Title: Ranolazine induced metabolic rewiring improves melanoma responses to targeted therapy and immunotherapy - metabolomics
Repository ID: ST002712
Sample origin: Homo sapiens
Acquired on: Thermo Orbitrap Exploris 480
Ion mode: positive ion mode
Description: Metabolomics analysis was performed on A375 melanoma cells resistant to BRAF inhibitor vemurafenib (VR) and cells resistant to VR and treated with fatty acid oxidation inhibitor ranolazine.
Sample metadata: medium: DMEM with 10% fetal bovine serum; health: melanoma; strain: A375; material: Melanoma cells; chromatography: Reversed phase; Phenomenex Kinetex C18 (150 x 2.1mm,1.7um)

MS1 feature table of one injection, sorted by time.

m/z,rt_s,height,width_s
440.385,149,4.7e4,2
299.258,149,4.6e4,8
204.124,149,4.1e4,3
140.082,150,6.5e5,1
315.174,150,9.9e4,2
177.113,150,9.1e4,2
678.479,150,4.5e4,2
634.453,150,5.9e4,2
146.980,150,5.0e5,16
590.427,150,7.7e4,2
112.520,150,6.3e4,3
498.400,150,5.2e4,2
546.400,151,6.4e4,2
637.494,151,2.1e5,2
502.374,151,6.2e4,3
112.087,151,3.1e5,1
98.071,151,2.1e5,3
138.103,151,1.5e5,3
659.476,151,8.8e4,2
139.098,151,4.7e4,2
87.092,152,8.8e5,1
128.118,152,6.3e5,2
97.076,152,5.6e5,1
123.079,152,5.4e5,3
126.103,152,5.0e5,3
111.092,152,4.5e5,1
163.098,152,3.7e5,3
101.071,152,3.2e5,3
122.071,152,3.0e5,1
95.061,152,2.8e5,2
136.087,152,2.3e5,2
109.076,152,1.1e5,2
100.063,152,1.1e5,3
458.348,152,1.0e5,2
131.082,152,9.5e4,3
148.087,152,9.1e4,2
138.066,152,9.0e4,2
120.056,152,8.9e4,1
82.053,152,8.8e4,3
135.079,152,8.2e4,2
463.303,152,7.1e4,2
108.056,152,5.9e4,2
482.275,152,5.7e4,9
142.097,152,4.8e4,3
134.071,152,4.6e4,4
787.039,152,4.0e4,8
162.090,152,3.9e4,4
414.321,152,1.2e5,2
419.277,152,9.7e4,2
370.295,152,7.3e4,2
343.286,152,4.2e4,2
131.035,152,3.9e4,3
375.251,152,7.1e4,2
214.216,152,5.5e4,1
454.374,153,7.8e4,2
114.074,153,1.6e5,2
155.993,153,4.2e4,4
141.066,153,4.2e4,5
176.106,153,1.4e5,3
410.348,153,1.2e5,2
96.056,153,1.1e5,2
415.303,153,7.8e4,2
108.068,153,6.9e4,2
349.295,153,4.7e4,2
366.321,153,1.7e5,2
371.277,153,1.0e5,2
87.055,153,4.1e4,7
322.295,154,1.4e5,2
480.157,154,7.2e4,2
327.251,154,1.6e5,2
463.131,154,9.7e4,2
300.113,154,9.4e4,6
305.269,154,8.2e4,2
443.240,154,4.8e4,2
858.599,154,4.5e4,3
485.113,154,4.4e4,1
188.000,154,5.7e5,2
240.630,154,3.6e5,2
140.068,154,1.3e5,2
571.887,154,1.2e5,1
241.630,154,9.5e4,2
199.603,154,8.6e4,2
710.002,154,5.8e4,2
723.513,154,4.0e4,2
222.114,154,4.0e4,2
814.573,154,3.9e4,5
425.215,154,8.4e5,8
330.213,154,7.2e5,1
685.436,154,3.2e5,2
303.253,154,2.9e5,2
285.242,154,2.2e5,2
558.879,154,2.0e5,2
350.726,154,1.8e5,1
221.116,154,1.4e5,2
211.206,154,1.4e5,2
728.521,154,1.2e5,8
381.131,154,1.1e5,2
557.871,154,6.4e4,2
242.627,154,5.9e4,1
570.878,154,5.7e4,2
740.556,154,5.4e4,5
816.588,154,4.4e4,2
551.871,154,4.2e4,2
186.005,154,4.1e4,2
219.119,155,7.9e4,2
544.863,155,6.5e4,2
748.583,155,4.8e4,3
123.079,155,5.8e5,1
97.076,155,4.4e5,3
95.061,155,3.2e5,1
96.068,155,1.7e5,1
82.053,155,1.1e5,2
119.086,155,1.0e5,1
114.103,155,9.2e4,4
71.060,155,5.0e4,4
139.098,155,4.8e4,4
141.959,156,5.3e5,19
184.986,156,5.1e5,34
378.322,156,4.4e5,2
407.756,156,2.9e5,9
186.981,156,2.1e5,32
332.331,156,1.9e5,11
420.764,156,1.6e5,6
217.105,156,1.3e5,25
90.008,156,1.1e5,2
764.523,156,8.9e4,8
229.141,156,6.5e4,20
798.542,156,6.4e4,8
400.748,156,6.2e4,3
644.495,156,5.7e4,3
248.148,156,4.9e4,2
112.520,156,4.8e4,2
428.269,156,4.5e4,4
226.012,156,4.5e4,25
822.600,156,4.2e4,7
415.261,156,4.2e4,2
788.521,156,4.1e4,16
383.277,156,3.9e4,1
600.468,157,1.4e5,2
423.308,157,1.1e5,3
561.397,157,9.8e4,2
283.282,157,9.4e4,1
394.242,157,4.5e4,8
605.424,157,3.9e4,1
197.103,157,4.0e4,2
87.092,157,7.2e5,4
128.118,157,5.9e5,4
111.092,157,4.5e5,2
112.087,157,3.3e5,5
99.014,157,7.3e4,3
77.999,157,4.3e4,7
333.335,157,4.2e4,14
556.442,157,3.4e5,2
517.371,157,2.1e5,2
227.409,157,1.3e5,5
145.986,157,4.8e4,24
188.979,157,4.0e4,7
512.416,158,7.9e5,2
202.135,158,7.8e4,2
473.345,158,4.7e5,3
769.053,158,4.0e4,5
432.764,158,4.0e4,4
407.337,158,5.7e4,3
112.018,159,5.9e5,14
407.279,159,5.5e4,2
112.519,159,4.4e4,2
338.342,159,7.7e5,3
128.118,159,7.1e5,1
163.098,159,6.6e5,1
385.293,159,5.6e5,2
153.113,159,4.3e5,1
179.093,159,2.8e5,2
165.113,159,2.8e5,1
155.129,159,2.7e5,1
167.129,159,2.5e5,1
363.311,159,2.4e5,2
161.082,159,2.2e5,1
166.097,159,2.2e5,1
151.098,159,2.2e5,1
152.118,159,1.9e5,1
169.145,159,1.6e5,2
176.106,159,1.6e5,1
202.109,159,1.6e5,1
125.071,159,1.5e5,2
177.113,159,1.4e5,1
181.145,159,1.3e5,1
101.107,159,1.3e5,3
179.129,159,1.3e5,1
194.140,159,1.2e5,2
154.134,159,1.2e5,2
227.410,159,1.2e5,2
166.134,159,1.1e5,2
175.098,159,1.1e5,1
192.124,159,1.0e5,4
180.124,159,9.6e4,1
196.156,159,8.4e4,2
121.064,159,8.3e4,2
393.740,159,8.2e4,7
174.090,159,8.1e4,2
142.134,159,7.7e4,3
